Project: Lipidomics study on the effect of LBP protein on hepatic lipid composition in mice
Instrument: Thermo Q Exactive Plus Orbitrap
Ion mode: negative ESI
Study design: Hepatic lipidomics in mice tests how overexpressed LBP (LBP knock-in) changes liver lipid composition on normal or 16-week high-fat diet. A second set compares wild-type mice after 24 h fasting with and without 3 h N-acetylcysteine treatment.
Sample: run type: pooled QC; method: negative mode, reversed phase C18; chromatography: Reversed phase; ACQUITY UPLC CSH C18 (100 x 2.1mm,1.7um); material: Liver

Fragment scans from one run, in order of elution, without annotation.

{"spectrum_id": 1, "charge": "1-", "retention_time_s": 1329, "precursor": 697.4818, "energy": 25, "peakList": {"109.012": 54, "301.204": 100, "310.005": 51, "410.701": 63, "597.029": 58}}

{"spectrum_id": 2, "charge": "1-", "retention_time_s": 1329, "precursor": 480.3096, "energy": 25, "peakList": {"146.935": 44, "231.931": 49, "248.014": 51, "255.233": 100, "283.265": 58, "301.212": 75, "301.246": 59, "480.304": 75}}

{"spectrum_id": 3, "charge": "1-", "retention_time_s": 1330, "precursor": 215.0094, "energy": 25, "peakList": {"214.961": 1, "214.970": 1, "215.009": 100, "215.048": 1, "215.059": 1, "215.128": 1}}

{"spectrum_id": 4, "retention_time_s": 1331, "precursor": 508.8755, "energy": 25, "peakList": {"87.661": 6, "174.956": 33, "304.913": 100}}

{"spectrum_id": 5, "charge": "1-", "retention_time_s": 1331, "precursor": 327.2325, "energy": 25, "peakList": {"75.008": 63, "90.916": 48, "110.941": 49, "137.034": 53, "211.839": 52, "229.887": 70, "283.243": 100}}

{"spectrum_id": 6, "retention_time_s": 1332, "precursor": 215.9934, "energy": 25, "peakList": {"144.008": 2, "157.862": 1, "215.993": 100}}

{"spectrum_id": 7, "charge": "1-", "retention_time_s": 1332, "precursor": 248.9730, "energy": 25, "peakList": {"112.985": 4, "154.973": 1, "180.912": 1, "248.973": 100}}

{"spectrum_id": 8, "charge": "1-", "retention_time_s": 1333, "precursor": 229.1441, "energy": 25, "peakList": {"144.902": 10, "181.898": 12, "182.954": 31, "196.982": 9, "229.144": 100}}

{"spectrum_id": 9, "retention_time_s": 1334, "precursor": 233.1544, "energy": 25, "peakList": {"97.065": 3, "100.925": 3, "107.993": 2, "116.920": 3, "139.815": 2, "159.065": 9, "164.926": 5, "176.942": 2, "188.942": 6, "233.154": 100}}

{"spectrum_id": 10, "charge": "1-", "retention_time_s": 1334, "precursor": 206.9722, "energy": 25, "peakList": {"118.992": 13, "162.982": 100, "163.076": 4, "206.972": 53}}

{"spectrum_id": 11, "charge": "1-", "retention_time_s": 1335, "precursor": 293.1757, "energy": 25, "peakList": {"101.932": 7, "110.932": 6, "193.159": 14, "196.013": 6, "220.146": 19, "221.154": 78, "230.749": 7, "236.105": 100, "249.186": 8, "293.178": 66}}

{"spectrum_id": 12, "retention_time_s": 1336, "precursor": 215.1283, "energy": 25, "peakList": {"214.961": 1, "215.009": 100, "215.048": 1, "215.058": 1, "215.128": 1}}

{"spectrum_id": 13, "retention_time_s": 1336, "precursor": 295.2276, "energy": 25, "peakList": {"80.009": 7, "80.014": 8, "115.920": 15, "158.977": 34, "164.927": 13, "199.053": 6, "295.227": 100}}

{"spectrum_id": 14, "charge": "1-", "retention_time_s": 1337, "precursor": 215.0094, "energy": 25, "peakList": {"214.960": 1, "215.009": 100, "215.048": 1, "215.057": 1, "215.128": 1}}

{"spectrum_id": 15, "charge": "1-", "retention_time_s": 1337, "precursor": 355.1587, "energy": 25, "peakList": {"77.885": 16, "110.937": 19, "301.212": 38, "309.991": 17, "355.159": 100}}

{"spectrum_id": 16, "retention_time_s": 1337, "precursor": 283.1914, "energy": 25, "peakList": {"265.182": 17, "283.193": 100}}

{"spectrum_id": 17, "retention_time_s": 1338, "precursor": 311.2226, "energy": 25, "peakList": {"110.938": 6, "174.955": 100, "197.141": 6, "228.147": 12, "293.212": 8, "301.224": 9, "311.221": 36}}

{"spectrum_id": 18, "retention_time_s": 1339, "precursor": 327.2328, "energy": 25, "peakList": {"75.008": 45, "283.243": 100, "301.224": 59}}

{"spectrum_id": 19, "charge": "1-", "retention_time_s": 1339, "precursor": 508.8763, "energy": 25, "peakList": {"174.956": 33, "228.139": 10, "228.160": 11, "236.817": 8, "301.229": 13, "304.913": 100}}

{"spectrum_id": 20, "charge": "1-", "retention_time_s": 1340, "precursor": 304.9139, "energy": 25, "peakList": {"146.960": 18, "174.955": 100, "304.914": 3}}

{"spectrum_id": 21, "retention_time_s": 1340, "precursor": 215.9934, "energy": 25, "peakList": {"125.873": 1, "144.008": 2, "157.862": 1, "215.993": 100}}

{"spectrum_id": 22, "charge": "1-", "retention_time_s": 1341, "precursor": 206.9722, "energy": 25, "peakList": {"118.992": 12, "121.028": 5, "162.982": 100, "206.972": 55}}

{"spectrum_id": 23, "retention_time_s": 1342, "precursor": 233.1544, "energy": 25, "peakList": {"77.066": 2, "97.064": 3, "99.863": 2, "100.924": 2, "116.920": 4, "153.021": 2, "159.065": 10, "164.926": 4, "173.805": 2, "176.943": 2, "188.941": 5, "207.059": 2, "219.061": 2, "219.928": 3, "228.285": 4, "233.154": 100}}

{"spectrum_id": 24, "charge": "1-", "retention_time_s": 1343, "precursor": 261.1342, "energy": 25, "peakList": {"75.930": 14, "90.932": 15, "110.938": 15, "125.096": 48, "146.057": 15, "152.048": 17, "187.097": 100, "261.136": 51}}

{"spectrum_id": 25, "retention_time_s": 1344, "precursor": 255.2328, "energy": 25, "peakList": {"80.975": 3, "110.933": 3, "255.232": 100}}

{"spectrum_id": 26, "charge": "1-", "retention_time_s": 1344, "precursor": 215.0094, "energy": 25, "peakList": {"214.960": 1, "215.009": 100, "215.048": 1, "215.057": 1, "215.128": 1}}

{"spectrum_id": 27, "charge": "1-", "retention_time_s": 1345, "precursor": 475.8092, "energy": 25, "peakList": {"81.154": 48, "110.140": 48, "126.223": 51, "136.604": 45, "196.443": 45, "227.621": 56, "227.642": 87, "355.306": 47, "401.805": 100}}

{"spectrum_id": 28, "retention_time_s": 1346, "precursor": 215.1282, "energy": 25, "peakList": {"214.960": 1, "214.970": 1, "215.009": 100, "215.048": 1, "215.058": 1, "215.128": 1}}

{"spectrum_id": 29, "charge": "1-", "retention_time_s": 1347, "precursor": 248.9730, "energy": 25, "peakList": {"112.984": 3, "154.973": 1, "180.912": 1, "248.973": 100}}

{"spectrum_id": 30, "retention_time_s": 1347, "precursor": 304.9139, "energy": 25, "peakList": {"146.960": 15, "174.955": 100, "227.097": 4, "301.228": 4, "304.911": 4}}

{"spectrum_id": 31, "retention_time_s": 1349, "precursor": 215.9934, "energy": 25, "peakList": {"125.872": 1, "144.008": 2, "157.862": 1, "215.993": 100}}

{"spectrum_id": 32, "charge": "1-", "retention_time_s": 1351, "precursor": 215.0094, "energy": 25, "peakList": {"214.961": 1, "215.009": 100, "215.048": 1, "215.058": 1, "215.127": 1}}

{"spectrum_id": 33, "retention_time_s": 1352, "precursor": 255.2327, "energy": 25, "peakList": {"110.941": 4, "255.232": 100}}

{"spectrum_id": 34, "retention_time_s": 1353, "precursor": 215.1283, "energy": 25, "peakList": {"214.960": 1, "215.009": 100, "215.048": 1, "215.057": 1, "215.127": 1}}

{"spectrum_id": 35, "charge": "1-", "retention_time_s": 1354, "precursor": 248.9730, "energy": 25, "peakList": {"112.985": 3, "154.973": 1, "180.911": 1, "248.973": 100}}

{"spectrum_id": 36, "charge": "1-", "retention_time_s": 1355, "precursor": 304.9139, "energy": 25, "peakList": {"146.960": 14, "174.955": 100, "301.228": 6, "304.915": 3}}

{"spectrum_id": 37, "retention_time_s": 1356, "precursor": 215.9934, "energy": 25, "peakList": {"125.872": 1, "144.008": 2, "157.862": 1, "215.993": 100}}

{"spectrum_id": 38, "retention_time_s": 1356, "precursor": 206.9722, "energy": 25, "peakList": {"110.929": 3, "118.992": 12, "121.028": 5, "162.982": 100, "163.112": 4, "206.972": 54}}

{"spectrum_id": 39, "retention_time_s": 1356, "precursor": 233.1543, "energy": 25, "peakList": {"97.065": 5, "100.925": 2, "116.920": 4, "141.987": 2, "145.923": 2, "158.930": 2, "159.066": 10, "164.927": 6, "187.933": 2, "188.942": 6, "227.089": 4, "227.112": 4, "233.154": 100}}

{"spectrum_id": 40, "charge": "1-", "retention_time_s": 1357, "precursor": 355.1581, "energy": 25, "peakList": {"110.933": 16, "116.927": 24, "227.053": 30, "239.065": 18, "294.084": 23, "301.223": 32, "355.158": 100}}

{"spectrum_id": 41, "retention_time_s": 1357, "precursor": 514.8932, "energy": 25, "peakList": {"110.940": 18, "174.955": 100, "223.113": 16, "242.944": 77, "301.213": 28, "434.202": 16}}

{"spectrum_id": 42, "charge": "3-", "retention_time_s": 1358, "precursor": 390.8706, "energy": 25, "peakList": {"98.283": 18, "115.346": 17, "174.955": 22, "202.928": 54, "255.234": 100, "300.878": 20, "344.863": 32, "362.875": 37, "898.818": 19}}

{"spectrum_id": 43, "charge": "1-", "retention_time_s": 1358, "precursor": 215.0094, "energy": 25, "peakList": {"214.960": 1, "215.009": 100, "215.048": 1, "215.058": 1, "215.128": 1}}

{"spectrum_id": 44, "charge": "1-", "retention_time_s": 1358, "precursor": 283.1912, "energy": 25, "peakList": {"156.885": 13, "175.109": 13, "265.180": 22, "283.193": 100}}

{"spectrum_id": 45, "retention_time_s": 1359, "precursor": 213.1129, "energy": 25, "peakList": {"79.873": 12, "87.985": 13, "118.923": 43, "151.112": 29, "169.086": 27, "169.123": 42, "213.113": 100}}

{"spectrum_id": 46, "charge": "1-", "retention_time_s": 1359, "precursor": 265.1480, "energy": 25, "peakList": {"96.959": 6, "265.148": 100}}

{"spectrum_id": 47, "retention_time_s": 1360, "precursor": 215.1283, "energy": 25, "peakList": {"214.961": 1, "214.970": 1, "215.009": 100, "215.059": 1, "215.127": 1}}

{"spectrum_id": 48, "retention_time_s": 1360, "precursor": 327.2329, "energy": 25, "peakList": {"98.264": 43, "157.597": 44, "168.037": 55, "231.376": 56, "283.242": 100}}

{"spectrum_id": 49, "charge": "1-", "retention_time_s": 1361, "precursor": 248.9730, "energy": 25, "peakList": {"112.985": 3, "154.973": 1, "248.973": 100}}

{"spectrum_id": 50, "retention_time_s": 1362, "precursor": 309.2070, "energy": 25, "peakList": {"229.171": 38, "247.208": 28, "291.197": 100, "301.227": 30, "309.209": 76}}

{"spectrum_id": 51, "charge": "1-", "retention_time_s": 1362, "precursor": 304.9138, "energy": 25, "peakList": {"146.960": 14, "174.955": 100, "301.218": 10, "304.913": 5}}
